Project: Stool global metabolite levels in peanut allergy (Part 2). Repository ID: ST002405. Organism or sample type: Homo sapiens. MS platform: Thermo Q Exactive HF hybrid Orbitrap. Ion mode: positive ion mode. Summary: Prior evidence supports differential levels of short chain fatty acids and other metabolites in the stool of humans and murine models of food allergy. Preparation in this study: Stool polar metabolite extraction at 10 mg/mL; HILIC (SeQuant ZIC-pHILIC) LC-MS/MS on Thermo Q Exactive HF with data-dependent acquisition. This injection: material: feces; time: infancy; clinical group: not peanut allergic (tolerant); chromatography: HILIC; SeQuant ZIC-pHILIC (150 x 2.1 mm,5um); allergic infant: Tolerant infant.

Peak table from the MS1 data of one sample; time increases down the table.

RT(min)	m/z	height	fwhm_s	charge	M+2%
3.55	432.2438	2.8e5	13	1	-
3.55	275.1600	2.8e5	9	-	-
3.55	329.1486	2.7e5	9	1	-
3.55	468.3086	2.7e5	9	1	-
3.55	639.4572	2.6e5	8	-	-
3.55	293.2122	2.6e5	11	-	-
3.55	336.1906	2.6e5	17	-	-
3.55	468.3053	2.5e5	8	-	-
3.55	418.2601	2.2e5	9	-	-
3.55	434.2592	2.1e5	9	-	-
3.55	276.1617	2.1e5	15	-	-
3.55	373.2437	2.0e5	13	-	-
3.55	292.2120	2.0e5	9	-	-
3.55	542.2918	2.0e5	8	-	-
3.55	292.1536	1.8e5	22	-	-
3.55	192.1235	1.8e5	11	-	-
3.55	348.2760	1.6e5	11	-	-
3.55	302.1374	1.6e5	22	-	-
3.55	434.2552	1.6e5	11	-	-
3.55	366.2039	1.4e5	17	-	-
3.55	425.3070	1.4e5	11	-	-
3.55	281.0996	1.3e5	18	-	-
3.55	255.1599	1.3e5	13	-	-
3.55	407.2401	1.3e5	8	-	-
3.55	321.1449	1.2e5	20	-	-
3.55	237.1487	1.2e5	10	-	-
3.55	343.2115	1.1e5	11	-	-
3.55	423.1558	1.1e5	9	-	-
3.55	510.3270	1.1e5	8	-	-
3.55	334.1781	1.1e5	13	-	-
3.55	347.2443	1.1e5	9	-	-
3.55	346.1982	1.1e5	8	-	-
3.55	221.1543	1.0e5	15	-	-
3.55	442.3184	1.0e5	9	-	-
3.55	456.2970	9.8e4	17	-	-
3.58	332.2189	5.5e5	11	1	11
3.58	373.2750	5.0e5	13	1	-
3.58	328.2239	4.7e5	13	-	-
3.58	199.0968	4.4e5	16	-	-
3.58	309.0926	3.5e5	11	-	-
3.58	173.0812	3.4e5	22	-	-
3.58	359.2268	2.1e5	26	-	-
3.58	120.0811	1.9e5	29	-	-
3.58	276.1637	1.8e5	15	-	-
3.58	307.1645	1.7e5	20	-	-
3.58	287.2330	1.6e5	9	-	-
3.58	217.1071	1.4e5	16	-	-
3.58	231.2326	1.2e5	13	-	-
3.58	439.2561	1.1e5	11	-	-
3.62	99.0447	3.8e5	15	-	-
3.62	143.0707	1.4e5	13	-	-
3.62	109.0288	1.2e5	16	-	-
3.62	231.2347	1.1e5	14	-	-
3.62	393.2217	1.1e5	22	-	-
3.65	209.1174	5.5e5	21	-	-
3.65	111.0445	3.1e5	16	-	-
3.65	307.1660	1.5e5	16	-	-
3.65	97.0290	1.2e5	15	-	-
3.68	227.1277	5.1e5	23	-	-
3.68	226.1075	4.0e5	23	-	-
3.70	117.1026	6.3e5	14	-	-
3.70	88.0763	5.0e5	19	-	-
3.70	192.1598	3.8e5	25	-	-
3.70	204.1234	3.6e5	26	-	-
3.70	258.1480	2.6e5	21	-	-
3.70	244.1541	2.2e5	23	-	-
3.70	359.2299	1.7e5	25	-	-
3.73	116.0710	4.2e5	12	-	-
3.73	173.0746	3.0e5	14	-	-
3.73	442.3142	1.0e5	56	-	-
3.73	295.0775	1.0e5	13	-	-
3.75	427.3266	2.9e5	22	-	-
3.75	258.1496	2.6e5	18	-	-
3.75	128.1073	2.3e5	15	-	-
3.75	278.1758	1.6e5	12	-	-
3.75	159.0655	1.4e5	25	-	-
3.75	250.1290	1.1e5	26	-	-
3.75	368.2310	1.0e5	12	-	-
3.78	185.1287	3.7e5	21	-	-
3.78	156.1019	2.8e5	34	-	-
3.78	242.0841	1.8e5	14	-	-
3.78	165.0485	1.7e5	11	-	-
3.78	74.0607	1.3e5	14	-	-
3.78	185.1176	1.2e5	59	-	-
3.78	364.2704	1.1e5	31	-	-
3.78	257.1491	1.0e5	17	-	-
3.80	235.1073	5.8e5	23	1	-
3.80	236.1835	5.1e5	68	-	-
3.80	265.1552	3.3e5	12	-	-
3.80	170.0747	3.2e5	21	-	-
3.80	231.1347	3.0e5	11	-	-
3.80	142.0865	2.9e5	22	-	-
3.80	86.0969	2.8e5	13	-	-
3.80	304.1639	2.6e5	54	-	-
3.80	592.3243	2.4e5	8	-	-
3.80	261.1434	1.6e5	69	-	-
3.80	467.1903	1.4e5	12	-	-
3.80	236.0911	1.4e5	19	-	-
3.80	158.0815	1.3e5	16	-	-
3.80	136.0760	1.2e5	20	-	-
3.80	637.4438	1.1e5	14	-	-
3.80	225.1234	1.1e5	27	-	-
3.80	90.0555	1.1e5	18	-	-
3.80	364.2668	1.1e5	23	-	-
3.80	253.1515	9.7e4	21	-	-
3.83	116.0709	5.3e5	9	-	-
3.83	103.0871	5.1e5	9	-	-
3.83	206.0846	3.1e5	35	-	-
3.83	288.1927	2.6e5	50	-	-
3.83	323.1612	2.5e5	37	-	-
3.83	264.1437	2.2e5	42	-	-
3.83	213.1528	2.2e5	17	-	-
3.83	186.1126	2.2e5	14	-	-
3.83	178.0866	2.1e5	21	-	-
3.83	198.0526	2.0e5	6	-	-
3.83	368.1173	1.9e5	17	1	-
3.83	368.1143	1.8e5	21	1	-
3.83	217.1072	1.1e5	40	-	-
3.83	347.2410	1.1e5	14	-	-
3.83	336.1284	1.0e5	9	-	-
3.85	173.1286	6.4e5	24	-	-
3.85	146.9807	3.0e5	8	-	-
3.85	163.1331	2.8e5	41	-	-
3.85	178.0860	2.6e5	15	-	-
3.85	296.1674	2.5e5	43	-	-
3.85	318.2007	2.4e5	23	-	-
3.85	391.2082	2.0e5	5	-	-
3.85	160.0756	1.8e5	14	-	-
3.85	244.1551	1.7e5	6	-	-
3.85	181.0261	1.5e5	11	-	-
3.85	361.1971	1.5e5	14	-	-
3.85	314.2086	1.3e5	13	-	-
3.85	369.2226	1.3e5	13	-	-
3.85	194.1005	1.2e5	12	-	-
3.85	258.1339	1.2e5	8	-	-
3.85	144.1022	1.0e5	11	-	-
3.85	77.9447	9.7e4	14	-	-
3.88	152.1379	3.6e5	22	-	-
3.88	231.1339	3.2e5	23	-	-
3.88	323.1589	2.7e5	22	-	-
3.88	267.1326	2.4e5	23	-	-
3.88	72.0816	2.2e5	8	-	-
3.88	314.2063	1.3e5	13	-	-
3.88	162.0584	1.2e5	12	-	-
3.91	152.5176	5.3e5	18	-	-
3.91	152.1389	3.4e5	11	-	-
3.91	368.2162	2.1e5	20	-	-
3.91	288.1060	1.9e5	24	-	-
3.91	195.0588	1.6e5	10	-	-
3.93	232.1742	5.8e5	15	-	-
3.93	236.1841	5.3e5	80	-	-
3.93	304.1363	4.9e5	15	-	-
3.93	240.1334	3.0e5	15	-	-
3.93	198.0529	2.4e5	8	-	-
3.93	382.2347	2.3e5	13	-	-
3.93	151.6605	2.2e5	20	-	-
3.93	361.1950	1.9e5	33	-	-
3.93	152.4824	1.7e5	21	-	-
3.93	253.1526	1.7e5	10	-	-
3.93	210.0760	1.3e5	8	-	-
3.96	167.9938	4.2e5	11	-	-
3.96	152.0032	3.9e5	12	-	-
3.96	132.1022	3.9e5	14	-	-
3.96	304.1665	2.6e5	50	-	-
3.96	154.0859	2.5e5	28	-	-
3.96	152.0902	2.5e5	15	-	-
3.96	256.0673	2.4e5	14	-	-
3.96	174.0585	2.2e5	27	-	-
3.96	152.0946	2.0e5	10	-	-
3.96	106.0656	1.9e5	8	-	-
3.96	288.1087	1.8e5	16	-	-
3.96	152.0485	1.8e5	18	-	-
3.96	134.0602	1.7e5	20	-	-
3.96	244.0963	1.7e5	23	-	-
3.96	213.0905	1.6e5	6	-	-
3.96	255.1331	1.6e5	12	-	-
3.96	105.0427	1.5e5	19	-	-
3.96	184.0968	1.4e5	12	-	-
3.96	382.2315	1.3e5	21	-	-
3.96	107.8829	1.0e5	18	-	-
3.99	257.1739	4.7e5	18	-	-
3.99	152.5158	3.1e5	12	-	-
3.99	220.1168	2.2e5	27	-	-
3.99	302.1733	1.8e5	10	-	-
3.99	252.1415	1.5e5	18	-	-
3.99	219.0864	1.4e5	14	-	-
3.99	247.1664	1.3e5	12	-	-
3.99	213.1123	1.3e5	12	-	-
3.99	164.0670	1.3e5	13	-	-
3.99	263.1053	1.0e5	22	-	-
4.01	318.2026	3.2e5	35	-	-
4.01	228.0682	2.8e5	21	-	-
4.01	342.1542	2.4e5	12	-	-
4.01	211.1073	1.8e5	25	-	-
4.01	155.0784	1.5e5	11	-	-
4.01	201.1234	1.5e5	13	-	-
4.01	169.0860	1.2e5	13	-	-
4.04	145.0973	5.1e5	7	-	-
4.04	100.0939	2.8e5	7	-	-
4.04	302.1762	2.7e5	15	-	-
4.04	271.0799	2.4e5	21	-	-
4.04	168.0892	1.9e5	12	-	-
4.04	228.0694	1.8e5	18	-	-
4.04	328.2242	1.8e5	15	-	-
4.04	368.2200	1.6e5	16	-	-
4.04	109.0523	1.4e5	7	-	-
4.04	139.0181	1.2e5	34	-	-
4.06	271.0822	2.1e5	20	-	-
4.06	296.1335	1.9e5	11	-	-
4.06	72.0814	1.9e5	23	-	-
4.06	282.1335	1.8e5	7	-	-
4.06	354.2862	1.7e5	23	-	-
4.06	213.1236	1.3e5	11	-	-
4.06	198.1126	1.3e5	10	-	-
4.06	219.0866	1.2e5	17	-	-
4.06	120.0559	1.2e5	7	-	-
4.06	349.1496	1.2e5	12	-	-
4.06	255.1347	1.2e5	18	-	-
4.06	352.1871	9.9e4	11	-	-
4.08	237.1226	5.8e5	18	-	-
4.08	183.1130	3.1e5	37	-	-
4.08	227.1285	2.8e5	12	-	-
4.08	240.1350	2.7e5	27	-	-
4.08	288.1902	2.7e5	23	-	-
4.08	194.0813	2.7e5	11	-	-
4.08	296.1362	2.1e5	14	-	-
4.08	89.0602	1.2e5	12	-	-
4.08	325.1750	1.2e5	26	-	-
4.08	188.0920	1.1e5	11	-	-
4.08	153.0547	1.1e5	11	-	-
4.08	137.0599	1.0e5	8	-	-
4.08	136.0758	1.0e5	17	-	-
4.08	232.1546	9.9e4	10	-	-
4.11	130.0866	3.6e5	12	-	-
4.11	169.1266	2.7e5	21	-	-
4.11	208.0973	2.5e5	19	-	-
4.11	175.1079	2.3e5	26	-	-
4.11	218.1395	1.9e5	19	-	-
4.11	100.1123	1.8e5	25	-	-
4.11	308.1503	1.3e5	29	-	-
4.11	308.1474	1.3e5	61	-	-
4.11	250.1306	1.3e5	8	-	-
4.11	111.0447	1.2e5	12	-	-
4.11	335.1808	9.9e4	23	-	-
4.11	274.1769	9.9e4	7	-	-
4.11	128.0709	9.7e4	27	-	-
4.13	164.0932	4.0e5	5	-	-
4.13	183.1132	3.3e5	10	-	-
4.13	141.1026	2.6e5	15	-	-
4.13	239.1371	2.4e5	11	-	-
4.13	209.1176	2.0e5	9	-	-
4.13	391.2054	1.7e5	22	-	-
4.13	128.1073	1.7e5	7	-	-
4.13	261.1455	1.7e5	51	-	-
4.13	182.0816	1.6e5	23	-	-
4.13	194.1033	1.3e5	12	-	-
4.13	213.0911	1.2e5	14	-	-
4.13	268.1179	1.1e5	11	-	-
4.13	256.1178	9.8e4	11	-	-
4.15	199.1443	4.1e5	13	-	-
4.15	232.1746	2.4e5	6	-	-
4.15	190.1073	2.0e5	15	-	-
4.15	345.2149	1.2e5	22	-	-
4.17	142.0867	1.8e5	12	-	-
4.17	420.9999	9.8e4	14	-	-
4.19	152.1052	5.0e5	5	-	-
4.19	100.0942	4.8e5	17	-	-
4.19	100.0585	4.0e5	13	-	-
4.19	204.1234	2.0e5	37	-	-
4.19	338.3401	1.2e5	17	-	-
4.19	202.2282	9.9e4	10	-	-
4.21	226.1076	4.1e5	38	-	-
4.21	100.0947	3.8e5	9	-	-
4.21	210.1127	2.5e5	66	-	-
4.21	254.1396	1.6e5	28	-	-
4.21	206.0850	1.6e5	21	-	-
4.21	173.1289	1.4e5	9	-	-
4.21	125.0712	1.2e5	9	-	-
4.21	220.1189	1.2e5	11	-	-
4.21	230.1026	1.1e5	9	-	-
4.21	234.0761	9.8e4	25	-	-
4.23	237.1237	6.1e5	25	-	-
4.23	130.0867	4.9e5	25	-	-
4.23	132.1022	4.8e5	19	-	-
4.23	298.0979	2.7e5	31	1	-
4.23	181.0974	2.2e5	33	-	-
4.23	193.0723	2.1e5	14	-	-
4.23	254.1375	2.0e5	23	-	-
4.23	101.0732	1.8e5	13	-	-
4.23	318.2038	1.7e5	43	-	-
4.23	302.2084	1.4e5	9	-	-
4.23	244.1551	1.2e5	7	-	-
4.26	211.1083	2.0e5	33	-	-
4.26	204.1425	1.3e5	12	-	-
4.28	151.0328	2.2e5	15	-	-
4.28	152.1001	1.3e5	11	-	-
4.30	151.0331	2.4e5	12	-	-
4.30	239.1378	1.4e5	33	-	-
4.30	201.1241	1.0e5	7	-	-
4.32	167.0819	3.6e5	59	-	-
4.32	134.0816	2.7e5	15	-	-
4.32	298.0953	2.4e5	30	-	-
4.32	194.1040	1.7e5	26	-	-
4.32	349.0833	1.7e5	29	-	-
4.32	236.0933	1.5e5	14	-	-
4.32	233.1028	1.5e5	30	-	-
4.32	194.0652	1.1e5	16	-	-
4.32	129.0663	1.1e5	15	-	-
4.32	196.0641	9.7e4	7	-	-
4.34	96.0450	4.3e5	14	-	-
4.34	135.1020	4.2e5	31	-	-
4.34	200.0916	1.7e5	9	-	-
4.34	273.0927	1.3e5	28	-	-
4.36	86.0607	1.8e5	16	-	-
4.36	216.1428	1.3e5	19	-	-
4.36	197.0918	1.1e5	20	-	-
4.38	226.1080	3.1e5	23	-	-
4.38	132.1023	2.6e5	32	-	-
4.38	272.1630	1.8e5	39	-	-
4.38	180.1024	1.3e5	18	-	-
4.38	133.0976	1.3e5	19	-	-
4.38	186.1129	1.0e5	40	-	-
4.38	213.1234	1.0e5	22	-	-
4.38	175.1165	9.6e4	11	-	-
4.40	86.0969	1.5e5	14	-	-
4.40	233.1011	1.3e5	38	-	-
4.40	116.0535	1.2e5	18	-	-
4.42	116.0711	3.9e5	21	-	-
4.42	268.1379	3.8e5	35	-	-
4.42	132.0853	1.3e5	8	-	-
4.42	206.0852	1.1e5	12	-	-
4.44	128.0711	9.7e4	12	-	-
4.46	273.0958	1.3e5	34	-	-
4.46	243.1349	1.0e5	68	-	-
4.48	268.1396	4.0e5	33	1	-
4.48	272.1655	1.9e5	32	-	-
4.48	127.0867	1.5e5	14	-	-
4.48	166.0866	9.8e4	18	-	-
4.50	135.1019	4.6e5	54	-	-
4.50	127.0871	1.6e5	23	-	-
4.50	188.1288	1.2e5	11	-	-
4.50	196.0973	1.1e5	9	-	-
4.50	183.0811	9.6e4	26	-	-
4.52	159.1132	5.3e5	22	1	-
4.52	90.0919	2.8e5	50	-	-
4.52	172.1084	2.3e5	11	-	-
4.52	193.0724	2.0e5	28	-	-
4.52	204.0692	1.8e5	39	-	-
4.52	72.0815	1.8e5	50	-	-
4.52	208.0974	1.7e5	15	-	-
4.52	323.1617	1.4e5	32	-	-
4.52	72.0452	1.4e5	15	-	-
4.52	197.0924	1.2e5	36	-	-
4.52	202.1079	9.8e4	25	-	-
4.52	199.0969	9.6e4	11	-	-
4.54	135.0671	1.4e5	18	-	-
4.54	183.1134	1.1e5	14	-	-
4.54	194.0652	1.1e5	9	-	-
4.54	217.1185	1.0e5	23	-	-
4.54	201.1241	9.7e4	14	-	-
4.57	152.1285	1.4e5	10	-	-
4.59	398.3397	4.3e5	55	-	-
4.59	144.0659	4.0e5	46	-	-
4.59	150.0589	1.6e5	36	-	-
4.61	398.3433	3.6e5	54	1	-
4.61	243.0984	2.4e5	25	-	-
4.61	240.1349	2.4e5	24	-	-
4.61	238.1082	2.3e5	52	-	-
4.61	140.0710	1.4e5	30	-	-
4.61	219.0870	1.3e5	28	-	-
4.61	194.0816	1.3e5	21	-	-
4.61	145.0499	1.3e5	21	-	-
4.63	151.0274	1.6e5	10	-	-
4.63	196.0975	1.2e5	8	-	-
4.65	248.1147	5.2e5	13	-	-
4.65	235.9136	2.7e5	9	-	-
4.65	233.9141	1.7e5	13	-	-
4.65	211.1079	1.7e5	22	-	-
4.65	360.1932	1.2e5	26	-	-
4.65	120.0660	1.2e5	10	-	-
4.67	90.0556	5.4e5	20	-	-
4.67	235.1187	3.3e5	21	-	-
4.67	233.9155	3.1e5	10	-	-
4.67	199.1077	2.6e5	13	-	-
4.67	243.0965	2.4e5	24	-	-
4.67	236.0952	2.2e5	38	-	-
4.67	214.0538	2.0e5	21	-	-
4.67	213.0989	1.9e5	53	-	-
4.67	235.9119	1.8e5	11	-	-
4.67	213.1240	1.5e5	18	-	-
4.67	182.0817	1.3e5	14	-	-
4.67	231.1348	1.1e5	24	-	-
4.69	123.0557	5.7e5	13	-	-
4.69	151.0960	2.6e5	18	-	-
4.69	193.0730	1.7e5	13	-	-
4.69	137.0635	1.6e5	18	-	-
4.69	130.9669	1.4e5	15	-	-
4.72	150.0590	1.6e5	13	-	-
4.72	234.0777	1.1e5	11	-	-
4.74	399.3473	1.2e5	39	-	-
